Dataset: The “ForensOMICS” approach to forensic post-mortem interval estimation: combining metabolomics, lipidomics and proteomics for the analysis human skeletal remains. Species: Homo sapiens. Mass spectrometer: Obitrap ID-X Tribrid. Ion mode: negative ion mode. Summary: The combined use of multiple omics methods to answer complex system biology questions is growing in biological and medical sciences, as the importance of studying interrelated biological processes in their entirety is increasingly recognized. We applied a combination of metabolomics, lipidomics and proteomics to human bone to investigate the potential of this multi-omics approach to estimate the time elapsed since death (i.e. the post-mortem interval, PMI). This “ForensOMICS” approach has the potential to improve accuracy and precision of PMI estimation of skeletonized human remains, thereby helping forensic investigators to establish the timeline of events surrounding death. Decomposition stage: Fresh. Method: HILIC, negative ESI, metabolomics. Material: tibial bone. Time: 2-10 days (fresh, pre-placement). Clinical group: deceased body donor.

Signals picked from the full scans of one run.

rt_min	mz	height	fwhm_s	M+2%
2.25	662.837	2.9e4	15	-
2.26	611.486	3.3e4	6	-
2.26	650.865	2.9e4	14	-
2.27	633.489	4.1e4	4	-
2.27	510.879	3.5e4	20	-
2.27	560.346	3.3e4	18	-
2.28	530.368	6.2e4	20	-
2.28	509.333	5.6e4	5	-
2.28	412.121	4.7e4	11	-
2.28	374.905	3.6e4	21	-
2.28	517.297	3.5e4	8	-
2.28	605.334	3.4e4	19	-
2.29	435.249	4.2e4	11	-
2.29	687.128	3.8e4	10	39
2.29	380.315	3.6e4	6	-
2.30	772.374	7.2e4	19	-
2.30	445.258	7.0e4	23	-
2.30	370.294	3.5e4	5	-
2.30	625.150	3.0e4	14	-
2.32	428.315	5.0e4	6	-
2.32	497.346	4.3e4	7	-
2.34	507.119	1.2e5	5	27
2.34	463.205	8.0e4	5	-
2.34	584.321	4.5e4	6	-
2.34	731.329	3.7e4	22	-
2.34	531.193	2.9e4	5	-
2.34	667.167	2.9e4	5	-
2.35	655.470	1.5e5	4	-
2.35	427.156	9.4e4	5	-
2.35	677.452	5.0e4	4	-
2.35	701.551	4.4e4	6	-
2.35	730.327	4.4e4	20	-
2.35	529.279	4.4e4	4	-
2.35	469.315	3.7e4	6	-
2.35	554.329	3.2e4	6	-
2.35	585.324	3.0e4	6	-
2.36	377.141	1.5e5	4	-
2.36	940.629	5.0e4	5	-
2.36	723.576	3.7e4	4	-
2.36	780.994	3.6e4	6	-
2.36	450.260	3.5e4	6	-
2.36	368.315	3.4e4	4	-
2.37	523.362	6.4e4	7	-
2.37	1049.001	3.6e4	5	-
2.37	409.341	3.2e4	6	-
2.38	394.330	9.3e4	8	-
2.38	609.489	5.4e4	5	-
2.38	457.315	5.3e4	6	-
2.38	391.250	4.0e4	18	-
2.39	653.403	1.4e5	6	-
2.39	669.455	9.3e4	5	-
2.39	658.136	4.3e4	5	-
2.39	816.404	3.5e4	5	-
2.40	693.394	5.8e4	5	-
2.40	812.277	5.4e4	7	-
2.41	676.303	1.5e5	7	-
2.41	744.290	9.4e4	7	-
2.41	476.276	3.1e4	6	-
2.42	718.414	1.3e5	6	10
2.42	815.401	6.4e4	5	-
2.42	530.300	5.3e4	4	-
2.42	769.410	4.9e4	7	-
2.42	880.264	3.6e4	5	-
2.42	659.135	3.6e4	7	-
2.43	733.133	1.5e5	7	42
2.43	657.135	8.0e4	5	-
2.43	379.320	6.5e4	5	-
2.43	480.308	6.0e4	6	-
2.43	660.279	3.7e4	7	-
2.43	421.103	3.5e4	4	-
2.43	694.396	3.1e4	5	-
2.44	493.067	1.1e5	8	44
2.44	592.290	4.6e4	6	-
2.44	442.892	4.0e4	20	-
2.44	682.257	3.7e4	8	-
2.45	416.281	7.7e4	25	-
2.45	452.311	6.5e4	15	-
2.45	388.208	5.3e4	7	-
2.45	686.427	4.8e4	18	-
2.45	711.155	4.2e4	5	-
2.45	651.473	3.3e4	5	-
2.45	695.471	3.1e4	7	-
2.46	634.332	1.0e5	7	-
2.46	697.439	9.3e4	4	-
2.46	361.273	9.2e4	7	-
2.46	916.630	9.0e4	6	42
2.46	507.193	7.0e4	4	-
2.46	773.484	5.7e4	19	-
2.46	575.180	5.6e4	5	-
2.46	471.330	5.2e4	8	-
2.46	637.150	4.6e4	6	-
2.46	798.562	4.1e4	4	-
2.46	605.440	3.7e4	2	-
2.46	520.263	3.6e4	4	-
2.46	401.162	3.3e4	4	-
2.46	614.265	3.2e4	8	-
2.46	691.424	3.0e4	4	-
2.46	770.305	3.0e4	5	-
2.46	779.141	2.9e4	3	-
2.46	664.538	2.9e4	3	-
2.46	513.305	2.9e4	2	-
2.46	447.134	2.8e4	7	-
2.47	677.551	1.3e5	4	-
2.47	663.500	8.5e4	2	-
2.47	501.176	8.1e4	5	-
2.47	443.347	7.3e4	6	-
2.47	569.163	7.2e4	5	-
2.47	874.583	6.6e4	4	-
2.47	643.167	6.0e4	5	-
2.47	451.161	4.2e4	4	-
2.47	690.391	3.3e4	5	-
2.47	643.106	3.1e4	3	-
2.48	642.375	6.2e4	8	-
2.48	891.521	6.1e4	6	-
2.48	702.318	5.2e4	7	-
2.48	612.263	5.2e4	4	-
2.48	467.335	3.5e4	10	-
2.48	950.770	3.3e4	3	-
2.48	530.327	3.1e4	5	-
2.48	949.766	3.0e4	4	-
2.48	519.148	2.8e4	2	-
2.49	562.247	1.0e5	5	-
2.49	585.489	8.5e4	6	-
2.49	679.530	7.8e4	5	-
2.49	802.544	6.7e4	4	-
2.49	497.346	6.2e4	8	-
2.49	752.594	5.3e4	6	-
2.49	560.320	4.7e4	5	-
2.49	705.136	3.4e4	5	-
2.49	640.377	3.4e4	4	-
2.49	827.567	3.3e4	4	-
2.49	451.340	3.2e4	11	-
2.50	440.308	1.1e5	7	-
2.50	507.440	9.9e4	2	-
2.50	557.454	8.5e4	4	-
2.50	372.115	7.6e4	5	59
2.50	423.291	5.8e4	9	-
2.50	592.360	5.6e4	7	-
2.50	655.468	5.3e4	4	-
2.50	590.362	4.2e4	3	-
2.50	422.129	3.5e4	4	-
2.50	889.507	3.1e4	5	-
2.50	723.458	3.0e4	3	-
2.50	398.264	2.8e4	3	-
2.50	421.128	5.7e4	5	-
2.50	701.162	4.5e4	4	-
2.50	367.085	4.1e4	29	-
2.50	406.863	3.0e4	13	-
2.52	422.325	1.5e5	5	-
2.52	731.438	8.9e4	23	-
2.52	469.126	7.9e4	17	-
2.52	546.279	6.6e4	6	-
2.52	606.321	6.3e4	6	-
2.52	485.346	6.1e4	7	-
2.52	577.394	4.8e4	7	-
2.52	601.375	4.6e4	10	-
2.52	1009.584	4.2e4	6	-
2.52	382.277	4.0e4	7	-
2.52	778.506	3.6e4	8	-
2.52	477.242	3.4e4	4	-
2.52	676.388	3.4e4	5	-
2.52	681.453	3.3e4	7	-
2.52	370.077	3.1e4	11	-
2.52	459.204	2.8e4	4	-
2.53	733.560	1.5e5	5	-
2.53	628.382	1.3e5	2	-
2.53	533.455	1.3e5	2	-
2.53	439.282	1.3e5	11	-
2.53	416.078	1.2e5	5	-
2.53	365.223	1.1e5	3	-
2.53	465.221	7.9e4	7	-
2.53	688.389	6.8e4	22	-
2.53	828.562	6.5e4	4	-
2.53	583.212	6.4e4	23	-
2.53	942.647	5.9e4	6	-
2.53	441.278	5.8e4	12	-
2.53	707.469	5.6e4	6	-
2.53	719.469	5.6e4	6	-
2.53	703.567	5.0e4	4	-
2.53	718.363	5.0e4	10	-
2.53	553.034	5.0e4	4	-
2.53	361.124	5.0e4	7	-
2.53	502.326	4.4e4	5	-
2.53	464.833	4.3e4	12	-
2.53	685.421	4.2e4	12	-
2.53	372.300	4.1e4	5	-
2.53	413.325	3.9e4	4	-
2.53	409.289	3.8e4	12	-
2.53	595.178	3.7e4	3	-
2.53	669.183	3.3e4	5	-
2.53	396.257	3.2e4	14	-
2.53	565.394	3.1e4	5	-
2.53	479.276	3.1e4	6	-
2.53	496.336	3.1e4	8	-
2.53	409.255	7.5e4	6	-
2.53	447.309	6.3e4	7	-
2.53	700.622	5.5e4	3	-
2.53	649.370	3.4e4	25	-
2.55	511.362	7.7e4	6	-
2.55	437.238	6.0e4	6	-
